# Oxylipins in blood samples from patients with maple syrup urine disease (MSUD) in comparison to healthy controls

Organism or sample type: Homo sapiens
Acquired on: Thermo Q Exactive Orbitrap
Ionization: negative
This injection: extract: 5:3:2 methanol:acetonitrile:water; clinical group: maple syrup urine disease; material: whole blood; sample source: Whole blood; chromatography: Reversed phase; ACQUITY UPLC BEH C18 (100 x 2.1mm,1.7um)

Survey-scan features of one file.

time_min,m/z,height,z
4.61,782.410,7.1e4,-
4.61,754.415,6.1e4,-
4.61,684.287,5.3e4,-
4.62,616.296,3.5e5,1
4.62,700.306,3.1e5,1
4.62,205.159,2.6e5,1
4.62,553.326,2.5e5,1
4.62,678.311,2.1e5,1
4.62,507.320,2.0e5,1
4.62,694.289,1.7e5,1
4.62,484.304,1.7e5,1
4.62,279.233,1.5e5,-
4.62,622.290,1.3e5,-
4.62,319.195,1.2e5,-
4.62,183.012,9.1e4,-
4.62,101.932,8.5e4,-
4.62,594.341,7.1e4,-
4.62,648.292,6.9e4,-
4.62,141.084,6.7e4,-
4.62,746.299,6.0e4,-
4.62,768.294,5.9e4,-
4.62,590.250,5.8e4,-
4.62,750.383,5.3e4,-
4.63,608.358,1.2e5,-
4.63,594.303,5.5e4,-
4.63,347.259,3.4e5,1
4.63,363.254,1.4e5,1
4.63,520.268,1.3e5,-
4.63,345.244,1.3e5,1
4.63,650.949,6.5e4,-
4.63,640.312,6.4e4,-
4.63,675.347,5.8e4,-
4.63,590.311,5.3e4,-
4.64,595.288,1.3e5,1
4.64,528.274,1.3e5,1
4.64,202.939,1.1e5,-
4.64,746.348,1.1e5,1
4.64,465.286,8.7e4,-
4.65,408.252,9.0e4,1
4.65,303.233,1.6e5,1
